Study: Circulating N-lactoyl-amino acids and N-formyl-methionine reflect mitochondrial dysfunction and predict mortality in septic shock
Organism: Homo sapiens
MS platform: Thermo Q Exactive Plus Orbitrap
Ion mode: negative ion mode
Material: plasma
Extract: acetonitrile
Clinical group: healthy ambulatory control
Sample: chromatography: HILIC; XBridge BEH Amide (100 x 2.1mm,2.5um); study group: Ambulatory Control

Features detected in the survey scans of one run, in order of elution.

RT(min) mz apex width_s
2.29 316.119 2.5e4 10
2.31 134.895 6.1e5 5
2.31 556.353 5.2e5 25
2.31 124.040 4.9e5 18
2.31 136.892 2.0e5 5
2.31 377.161 8.7e4 20
2.31 140.986 8.1e4 16
2.31 135.895 6.1e4 5
2.31 433.236 5.6e4 12
2.31 367.104 4.5e4 40
2.31 450.259 3.4e4 34
2.31 578.309 3.4e4 15
2.31 113.061 3.3e4 59
2.31 660.350 3.1e4 13
2.31 656.273 2.8e4 23
2.31 578.300 2.7e4 26
2.31 510.253 2.5e4 22
2.33 538.335 4.4e5 26
2.33 436.284 9.9e4 12
2.33 167.046 8.4e4 13
2.33 596.358 5.7e4 13
2.33 502.295 4.3e4 19
2.33 435.252 4.0e4 22
2.33 183.139 3.6e4 33
2.33 162.056 2.7e4 22
2.33 151.007 2.6e4 8
2.35 540.331 2.6e5 28
2.35 167.083 1.8e5 14
2.35 199.109 1.0e5 11
2.35 198.114 7.7e4 22
2.35 564.331 7.5e4 29
2.35 554.382 7.4e4 13
2.35 178.815 6.5e4 10
2.35 526.294 5.9e4 11
2.35 139.051 5.7e4 14
2.35 566.385 3.5e4 19
2.35 78.959 3.3e4 21
2.35 620.357 2.9e4 10
2.35 180.813 2.8e4 8
2.35 109.054 2.7e4 8
2.37 174.044 4.9e4 18
2.37 176.817 4.4e4 8
2.37 106.047 3.4e4 13
2.37 149.945 2.5e4 12
2.39 500.279 7.1e5 15
2.39 480.310 6.2e5 23
2.39 556.326 6.2e5 18
2.39 524.279 4.0e5 14
2.39 552.331 2.7e5 26
2.39 171.139 1.5e5 38
2.39 194.046 1.2e5 20
2.39 409.236 1.1e5 17
2.39 181.051 9.5e4 18
2.39 239.079 9.1e4 11
2.39 275.056 7.0e4 11
2.39 636.350 5.8e4 20
2.39 223.134 5.2e4 21
2.39 535.315 4.8e4 26
2.39 175.098 4.6e4 21
2.39 259.130 4.2e4 8
2.39 120.057 4.0e4 53
2.39 183.027 3.3e4 16
2.39 213.113 3.0e4 15
2.39 555.305 2.8e4 19
2.39 152.012 2.7e4 11
2.41 478.295 5.7e5 18
2.41 530.302 1.5e5 16
2.41 228.161 8.3e4 17
2.41 498.263 7.1e4 18
2.41 119.050 7.0e4 21
2.41 277.156 6.8e4 20
2.41 669.389 4.6e4 12
2.41 125.900 4.0e4 6
2.41 491.240 3.7e4 18
2.41 431.218 3.3e4 12
2.41 227.050 3.1e4 18
2.41 638.329 3.1e4 12
2.43 130.066 7.3e5 18
2.43 114.936 1.5e5 53
2.43 540.366 7.2e4 23
2.43 85.066 4.6e4 23
2.43 181.054 2.7e4 9
2.45 113.024 1.7e5 11
2.45 526.315 1.7e5 28
2.45 297.171 3.5e4 24
2.47 127.999 5.3e5 5
2.47 158.871 3.4e4 11
2.47 146.966 2.8e4 5
2.47 226.049 2.5e4 8
2.49 125.900 3.8e4 9
2.49 219.033 3.3e4 10
2.49 509.300 2.8e4 24
2.49 371.105 2.5e4 8
2.51 263.044 2.1e5 9
2.51 265.041 6.6e4 9
2.51 143.916 5.7e4 24
2.51 164.002 5.2e4 21
2.51 99.926 4.5e4 23
2.51 196.038 4.3e4 13
2.51 224.057 3.7e4 6
2.51 153.019 3.4e4 19
2.51 528.294 3.3e4 11
2.53 452.279 4.7e5 21
2.53 145.051 3.2e5 10
2.53 351.091 2.1e5 11
2.53 169.123 1.7e5 23
2.53 335.114 1.5e5 29
2.53 175.985 1.5e5 10
2.53 185.046 9.4e4 11
2.53 159.066 8.4e4 15
2.53 512.269 7.7e4 10
2.53 203.129 6.7e4 21
2.53 256.059 3.9e4 10
2.53 158.993 3.6e4 12
2.53 84.021 2.8e4 11
2.53 139.040 2.8e4 35
2.53 163.040 2.6e4 17
2.55 255.631 7.2e5 8
2.55 213.086 3.3e5 8
2.55 293.176 1.9e5 31
2.55 227.067 1.7e5 11
2.55 236.093 1.4e5 19
2.55 199.098 1.2e5 14
2.55 202.055 1.1e5 14
2.55 195.066 9.6e4 9
2.55 106.059 9.4e4 15
2.55 287.089 6.8e4 9
2.55 199.007 6.7e4 18
2.55 474.263 6.3e4 21
2.55 122.976 6.2e4 27
2.55 144.067 5.8e4 14
2.55 97.030 5.7e4 19
2.55 166.051 5.0e4 19
2.55 159.010 5.0e4 17
2.55 427.180 4.9e4 10
2.55 227.093 4.8e4 14
2.55 253.108 4.4e4 13
2.55 135.097 4.2e4 15
2.55 227.129 3.6e4 24
2.55 180.067 3.6e4 11
2.55 328.162 3.6e4 8
2.55 375.145 3.5e4 14
2.55 77.970 3.4e4 9
2.55 263.013 3.3e4 10
2.55 241.217 3.3e4 83
2.55 141.056 3.0e4 15
2.55 469.227 3.0e4 6
2.55 249.150 2.7e4 23
2.55 310.141 2.7e4 19
2.55 558.282 2.6e4 5
2.55 349.093 2.5e4 18
2.57 76.970 5.3e5 10
2.57 165.056 4.4e5 10
2.57 196.994 4.3e5 10
2.57 99.007 3.9e5 14
2.57 154.947 3.5e5 10
2.57 176.984 3.5e5 11
2.57 103.015 3.2e5 8
2.57 288.620 2.1e5 10
2.57 134.973 1.9e5 11
2.57 139.007 1.9e5 13
2.57 174.955 1.9e5 10
2.57 206.082 1.7e5 13
2.57 265.108 1.4e5 13
2.57 88.004 1.4e5 9
2.57 100.988 1.4e5 17
2.57 143.071 1.1e5 21
2.57 157.051 9.9e4 13
2.57 232.925 8.8e4 9
2.57 195.115 8.1e4 13
2.57 102.020 7.9e4 18
2.57 295.112 7.7e4 10
2.57 197.093 6.9e4 17
2.57 207.066 6.7e4 10
2.57 284.268 6.5e4 13
2.57 169.087 6.2e4 18
2.57 286.917 5.4e4 18
2.57 187.061 5.0e4 14
2.57 198.991 4.6e4 9
2.57 214.940 4.6e4 8
2.57 190.051 4.4e4 14
2.57 314.928 4.0e4 5
2.57 184.000 3.7e4 10
2.57 197.994 3.5e4 10
2.57 201.020 3.1e4 32
2.57 172.062 3.0e4 10
2.57 155.947 3.0e4 6
2.57 123.045 3.0e4 22
2.57 230.103 2.9e4 18
2.57 102.056 2.8e4 47
2.57 229.966 2.8e4 13
2.57 92.975 2.6e4 46
2.57 179.035 2.6e4 10
2.57 336.964 2.6e4 5
2.57 446.291 2.6e4 6
2.57 257.016 2.6e4 6
2.57 126.031 2.6e4 14
2.57 168.067 2.5e4 18
2.59 127.999 7.6e5 8
2.59 209.046 5.3e5 13
2.59 204.971 2.9e5 18
2.59 181.010 2.7e5 11
2.59 173.957 2.5e5 10
2.59 157.087 2.1e5 24
2.59 95.980 2.0e5 10
2.59 232.979 1.9e5 10
2.59 147.030 1.5e5 18
2.59 96.978 1.5e5 10
2.59 188.939 1.5e5 20
2.59 182.032 1.4e5 19
2.59 254.961 1.3e5 9
2.59 114.934 1.2e5 18
2.59 100.986 1.2e5 41
2.59 90.015 1.2e5 13
2.59 220.945 1.2e5 11
2.59 158.950 1.2e5 10
2.59 156.955 1.1e5 10
2.59 270.943 1.1e5 23
2.59 198.966 1.0e5 11
2.59 495.151 1.0e5 18
2.59 202.109 9.5e4 14
2.59 166.984 8.5e4 18
2.59 170.082 8.4e4 13
2.59 120.017 7.7e4 10
2.59 223.020 6.9e4 11
2.59 172.098 6.7e4 11
2.59 156.001 6.1e4 36
2.59 200.986 5.7e4 13
2.59 471.242 5.2e4 9
2.59 90.014 5.2e4 9
2.59 262.955 5.1e4 13
2.59 194.940 5.0e4 9
2.59 142.996 4.9e4 19
2.59 122.968 4.8e4 37
2.59 112.040 4.7e4 24
2.59 201.077 4.7e4 14
2.59 328.985 4.6e4 24
2.59 167.035 4.3e4 28
2.59 167.108 4.1e4 21
2.59 258.987 4.1e4 9
2.59 192.958 4.1e4 10
2.59 514.285 4.1e4 8
2.59 276.943 3.9e4 8
2.59 326.909 3.9e4 17
2.59 237.062 3.8e4 19
2.59 201.113 3.8e4 15
2.59 96.985 3.6e4 8
2.59 270.935 3.5e4 8
2.59 196.025 3.3e4 8
2.59 389.092 3.2e4 13
2.59 163.018 3.0e4 14
2.59 282.252 2.7e4 54
2.59 137.987 2.7e4 15
2.59 257.114 2.6e4 15
2.59 227.005 2.6e4 6
2.62 448.307 7.4e5 13
2.62 113.024 5.1e5 9
2.62 117.929 2.7e5 20
2.62 246.981 1.8e5 11
2.62 164.978 1.2e5 11
2.62 192.067 1.1e5 14
2.62 204.913 1.1e5 17
2.62 143.035 9.9e4 17
2.62 180.034 9.4e4 10
2.62 115.945 8.8e4 11
2.62 189.113 8.7e4 10
2.62 161.082 8.3e4 19
2.62 171.066 8.0e4 17
2.62 182.989 8.0e4 24
2.62 286.974 7.8e4 10
2.62 162.960 6.8e4 20
2.62 265.144 5.8e4 13
2.62 242.013 5.5e4 15
2.62 244.906 4.7e4 17
2.62 165.019 4.6e4 38
2.62 310.935 4.6e4 20
2.62 241.120 4.4e4 14
2.62 302.948 4.3e4 15
2.62 121.033 4.1e4 17
2.62 331.177 4.0e4 13
2.62 316.167 4.0e4 17
2.62 179.071 3.9e4 9
2.62 242.104 3.9e4 17
2.62 775.679 3.6e4 11
2.62 135.012 3.6e4 9
2.62 352.946 3.6e4 32
2.62 186.114 3.1e4 8
2.62 157.989 3.1e4 10
2.62 208.062 2.9e4 17
2.62 115.015 2.7e4 13
2.62 283.192 2.6e4 15
2.64 197.068 7.7e5 11
2.64 149.028 4.5e5 10
2.64 131.035 3.7e5 19
2.64 112.004 1.4e5 10
2.64 161.056 1.1e5 13
2.64 149.046 1.0e5 19
2.64 116.063 9.2e4 10
2.64 214.145 8.6e4 10
2.64 228.932 8.3e4 22
2.64 187.098 7.7e4 17
2.64 158.046 7.7e4 14
2.64 210.932 6.7e4 14
2.64 117.050 6.2e4 11
2.64 185.082 5.7e4 11
2.64 112.015 3.2e4 20
2.64 598.373 3.0e4 13
2.64 110.000 2.6e4 23
2.66 118.041 4.5e5 18
2.66 190.994 1.7e5 29
2.66 137.036 1.2e5 13
2.66 154.062 1.0e5 20
2.66 117.051 9.7e4 11
2.66 173.082 9.3e4 13
2.66 89.043 9.3e4 17
2.66 245.093 6.4e4 15
2.66 114.056 6.4e4 17
2.66 105.019 5.6e4 19
2.66 180.952 4.2e4 29
2.66 125.900 4.0e4 11
2.66 204.979 3.5e4 19
2.66 216.034 3.2e4 8
2.66 89.035 3.1e4 23
2.66 81.991 2.9e4 14
2.66 277.986 2.8e4 27
2.68 213.017 6.8e5 14
2.68 219.037 5.8e5 14
2.68 96.970 2.8e5 20
2.68 136.052 2.3e5 18
2.68 221.035 1.9e5 13
2.68 197.032 1.9e5 15
2.68 208.935 1.5e5 18
2.68 194.004 1.4e5 28
2.68 98.967 1.1e5 20
2.68 148.983 9.0e4 28
2.68 74.024 8.7e4 17
2.68 151.993 7.0e4 28
2.68 214.955 5.5e4 27
2.68 210.044 5.2e4 13
2.68 173.045 5.1e4 17
2.68 228.028 5.1e4 19
2.68 271.077 4.0e4 14
2.68 265.057 4.0e4 15
2.68 173.039 3.8e4 18
2.68 243.082 3.7e4 14
2.68 122.036 3.7e4 33
2.68 425.231 3.6e4 28
2.68 207.989 3.3e4 19
2.68 209.978 3.2e4 25
2.68 305.981 2.6e4 19
2.70 337.130 6.6e5 11
2.70 194.906 1.2e5 37
2.70 87.036 9.4e4 9
2.70 86.982 8.3e4 8
2.70 217.965 4.6e4 8
2.70 571.345 4.4e4 28
2.70 155.007 4.2e4 25
2.70 119.068 4.1e4 24
2.70 108.030 3.6e4 13
2.70 127.015 2.7e4 59
2.72 119.060 9.3e4 25
2.72 90.047 8.6e4 13
2.72 89.990 8.4e4 14
2.72 140.047 6.6e4 14
2.72 117.098 5.0e4 20
2.72 117.013 4.9e4 13
2.72 245.231 3.5e4 18
2.72 160.007 2.8e4 18
2.72 274.087 2.6e4 13
2.72 117.038 2.6e4 8
2.74 221.067 1.4e5 15
2.74 165.092 1.2e5 23
2.74 183.061 9.8e4 18
2.74 215.990 6.6e4 17
2.74 170.991 3.7e4 23
2.74 184.986 2.6e4 27
2.74 103.022 2.5e4 24
2.76 200.017 6.0e5 20
2.76 125.036 3.4e5 13
2.76 227.087 2.6e5 15
2.76 203.042 1.6e5 10
2.76 125.024 6.9e4 27
2.76 349.243 6.8e4 20
2.76 339.081 4.2e4 10
2.76 166.027 4.0e4 20
2.79 257.078 7.9e5 11
2.79 320.074 2.8e5 11
2.79 167.066 2.6e5 13
2.79 203.027 2.5e5 19
2.79 570.342 1.4e5 29
2.79 317.099 1.1e5 13
2.79 205.040 4.9e4 9
2.79 211.056 4.4e4 10
2.79 313.025 4.1e4 18
2.79 234.048 3.8e4 20
2.79 87.000 2.8e4 19
2.81 143.108 6.9e5 23
2.81 197.007 3.4e5 19
2.81 127.001 2.3e5 32
2.81 86.970 1.5e5 27
